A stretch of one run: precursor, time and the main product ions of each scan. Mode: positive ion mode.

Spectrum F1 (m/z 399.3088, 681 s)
399.309[1000]
397.295[49]
388.140[42]
353.681[60]
353.181[44]
352.680[188]
331.964[44]
264.105[49]
133.976[108]
116.971[122]
115.965[177]

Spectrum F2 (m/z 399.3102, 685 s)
399.310[1000]
247.932[47]
149.987[52]
135.974[50]
133.974[51]
116.971[84]
115.965[102]

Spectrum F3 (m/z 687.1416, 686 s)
687.143[1000]
680.459[32]
679.459[47]
621.419[63]
563.376[36]
505.335[39]
496.334[50]
467.314[39]
447.296[58]
438.290[43]
409.269[54]
389.255[48]
380.246[43]
117.092[42]

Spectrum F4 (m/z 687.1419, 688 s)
687.140[1000]
679.462[59]
621.421[43]
563.381[38]
525.349[32]
505.338[52]
496.337[37]
467.813[45]
467.308[51]
447.296[59]
438.290[55]
409.271[49]
389.252[41]
117.092[38]

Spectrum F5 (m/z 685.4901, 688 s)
679.465[814]
621.415[773]
563.382[609]
505.332[797]
496.332[550]
467.813[549]
467.311[940]
447.292[847]
438.291[1000]
409.269[964]
389.253[670]
380.249[660]
175.134[649]
117.092[911]

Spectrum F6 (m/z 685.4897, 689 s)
679.464[1000]
621.421[466]
563.378[574]
505.336[729]
496.335[634]
467.312[579]
447.292[929]
438.289[782]
409.270[567]
389.254[669]
380.248[383]
313.197[362]
186.126[385]
117.092[600]

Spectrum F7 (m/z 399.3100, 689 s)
399.309[1000]
347.992[46]
337.987[46]
133.973[47]
116.973[128]
115.964[137]

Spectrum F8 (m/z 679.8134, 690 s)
677.120[135]
676.788[160]
505.333[168]
496.333[157]
467.314[228]
447.296[215]
438.292[161]
409.269[233]
389.254[215]
366.141[253]
365.136[1000]
337.105[562]
175.131[139]
117.092[199]

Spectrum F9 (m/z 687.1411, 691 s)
687.141[1000]
679.460[49]
621.419[52]
563.382[43]
525.355[31]
505.335[34]
496.329[35]
467.312[32]
447.292[58]
438.290[48]
409.770[32]
409.270[47]
389.252[37]
117.092[37]

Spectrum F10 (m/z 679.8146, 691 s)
621.422[193]
563.380[211]
525.353[192]
505.337[251]
467.314[257]
447.296[308]
438.290[262]
409.271[377]
380.247[188]
366.138[242]
365.138[1000]
337.105[501]
186.126[208]
117.092[222]

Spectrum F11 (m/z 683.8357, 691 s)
679.461[782]
621.420[680]
563.377[719]
505.339[621]
496.332[839]
467.812[609]
467.310[843]
447.293[922]
438.288[1000]
409.270[727]
389.252[682]
380.249[887]
351.226[462]
117.092[642]

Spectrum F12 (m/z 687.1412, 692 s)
687.141[1000]
679.459[47]
621.419[39]
563.378[38]
505.336[55]
496.336[34]
467.309[53]
447.296[50]
438.290[52]
409.769[31]
409.268[45]
389.254[48]
380.246[36]
117.092[29]

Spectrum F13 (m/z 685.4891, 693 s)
679.463[716]
621.420[538]
563.379[493]
525.355[345]
505.336[581]
496.332[538]
467.311[625]
447.293[1000]
438.288[798]
409.269[654]
389.252[728]
380.248[442]
175.133[451]
117.092[553]

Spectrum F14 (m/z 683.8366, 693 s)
679.463[939]
621.419[751]
563.378[686]
525.354[594]
505.335[833]
496.333[729]
467.812[515]
467.310[938]
447.293[1000]
438.292[986]
409.268[908]
389.250[774]
380.247[651]
117.092[786]

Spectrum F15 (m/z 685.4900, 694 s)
679.462[908]
621.420[740]
563.379[824]
505.337[750]
496.332[701]
467.814[470]
467.309[896]
447.294[1000]
438.289[713]
409.269[856]
389.254[860]
380.247[667]
175.134[523]
117.092[704]

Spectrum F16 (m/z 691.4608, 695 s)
691.465[46]
688.814[71]
688.480[337]
688.144[591]
687.809[1000]
687.472[200]
687.146[55]
621.419[57]
563.377[50]
365.147[65]
307.104[43]
249.064[50]
232.112[55]
174.073[53]

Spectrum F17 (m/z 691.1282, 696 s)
688.818[43]
688.479[122]
688.144[390]
687.810[718]
687.475[1000]
687.145[130]
686.809[25]
679.467[24]
621.422[28]
307.106[21]
249.063[22]

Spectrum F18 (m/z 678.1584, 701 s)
505.333[138]
496.337[174]
467.310[212]
447.291[285]
438.790[163]
438.290[238]
409.268[147]
389.250[174]
380.251[207]
366.140[217]
365.136[1000]
337.105[392]
264.270[460]
117.091[236]

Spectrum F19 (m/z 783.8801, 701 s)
783.876[1000]
737.509[80]
583.389[75]
525.861[58]
525.356[47]
496.835[50]
496.330[64]
467.315[92]
447.297[54]
438.289[92]
409.266[82]
186.123[60]
157.122[47]
117.093[53]

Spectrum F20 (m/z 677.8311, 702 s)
621.423[160]
505.341[140]
496.331[161]
467.312[277]
447.294[221]
438.289[238]
389.252[179]
380.251[146]
366.141[215]
365.137[1000]
337.105[594]
265.276[158]
264.268[360]
175.134[190]

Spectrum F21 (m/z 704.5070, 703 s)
679.464[97]
621.422[96]
563.381[89]
525.360[168]
496.335[102]
467.313[134]
438.790[81]
438.289[105]
380.247[118]
366.145[102]
365.138[1000]
186.127[86]
117.089[109]
115.077[113]

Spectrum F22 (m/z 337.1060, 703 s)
337.106[1000]
335.184[146]

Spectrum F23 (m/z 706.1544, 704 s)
706.153[1000]
563.369[65]
525.351[50]
505.335[38]
496.335[54]
467.310[44]
447.291[63]
409.763[38]
380.255[37]
366.140[63]
365.138[422]
331.213[53]
175.135[38]
117.092[38]

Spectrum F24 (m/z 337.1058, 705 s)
337.105[1000]
335.184[111]

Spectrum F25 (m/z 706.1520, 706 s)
706.153[1000]
679.459[60]
621.425[47]
563.378[47]
505.337[37]
496.330[39]
467.312[86]
447.292[58]
438.787[38]
438.294[49]
409.267[37]
389.254[53]
380.244[38]
365.137[209]

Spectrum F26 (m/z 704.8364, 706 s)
680.467[161]
679.467[240]
621.419[174]
525.854[189]
505.339[217]
496.839[283]
467.315[171]
447.295[224]
438.793[226]
438.289[244]
409.272[362]
389.249[334]
380.251[170]
365.137[1000]

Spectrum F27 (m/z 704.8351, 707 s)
679.457[242]
621.425[316]
563.380[230]
505.339[250]
467.809[247]
467.307[358]
447.293[482]
438.291[533]
409.767[240]
409.268[286]
389.251[373]
380.246[249]
365.137[1000]
117.091[232]

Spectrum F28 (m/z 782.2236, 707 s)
737.510[776]
679.460[371]
554.369[509]
525.359[562]
505.337[479]
496.338[598]
467.311[711]
438.791[629]
438.290[1000]
409.268[607]
380.250[411]
186.124[414]
157.103[402]
117.092[365]

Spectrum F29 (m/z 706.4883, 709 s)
706.488[1000]
679.462[34]
621.421[29]
563.380[25]
505.339[30]
496.330[41]
467.311[37]
447.295[41]
438.291[47]
409.270[39]
389.250[40]
380.248[33]
365.137[83]
117.092[27]

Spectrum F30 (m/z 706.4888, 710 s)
706.488[1000]
679.461[37]
621.422[30]
563.380[29]
505.335[39]
496.331[30]
467.312[45]
447.295[39]
438.792[27]
438.289[37]
409.267[42]
389.252[29]
380.248[28]
365.137[72]

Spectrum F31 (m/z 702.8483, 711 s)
679.458[805]
563.377[847]
505.338[912]
496.335[971]
467.810[611]
467.313[979]
447.294[676]
438.290[947]
409.769[652]
409.269[1000]
389.253[669]
380.250[710]
365.137[605]
117.093[613]

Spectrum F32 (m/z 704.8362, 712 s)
679.462[651]
621.419[642]
554.371[428]
525.355[466]
505.337[713]
496.332[812]
467.308[755]
447.293[900]
438.291[1000]
409.269[765]
389.251[703]
380.248[766]
365.137[901]
117.091[757]

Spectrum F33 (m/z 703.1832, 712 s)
679.462[756]
621.420[645]
563.381[591]
554.372[536]
525.354[648]
505.335[718]
467.310[701]
447.292[849]
438.290[1000]
409.268[917]
389.253[769]
380.248[561]
175.134[532]
117.091[721]

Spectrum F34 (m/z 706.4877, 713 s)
706.487[1000]
679.463[34]
621.420[24]
563.377[28]
525.353[24]
505.335[25]
496.331[32]
467.311[41]
447.293[33]
438.289[42]
409.268[36]
389.251[26]
380.246[24]
365.137[43]

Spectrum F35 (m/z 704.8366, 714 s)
679.463[776]
621.418[566]
563.375[569]
505.334[545]
496.333[616]
467.312[820]
447.297[595]
438.292[1000]
409.266[779]
389.251[631]
380.249[531]
365.138[829]
175.133[481]
117.091[498]

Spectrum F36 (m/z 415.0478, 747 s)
284.032[51]
283.025[234]
266.913[31]
265.015[41]
239.000[140]
230.996[42]
212.985[99]
200.986[32]
195.011[69]
168.998[33]
150.984[124]
150.066[93]
149.060[1000]
105.034[355]

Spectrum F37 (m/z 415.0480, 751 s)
283.027[306]
239.000[278]
212.988[206]
195.014[76]
194.974[54]
150.984[104]
149.059[1000]
106.037[67]
105.034[428]

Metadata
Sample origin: Homo sapiens
Mass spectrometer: maXis
Preparation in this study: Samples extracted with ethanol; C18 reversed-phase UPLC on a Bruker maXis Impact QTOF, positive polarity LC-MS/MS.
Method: C18 RP-UPLC maXis Impact positive mode
Material: feces
Clinical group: healthy late preterm infant
Repository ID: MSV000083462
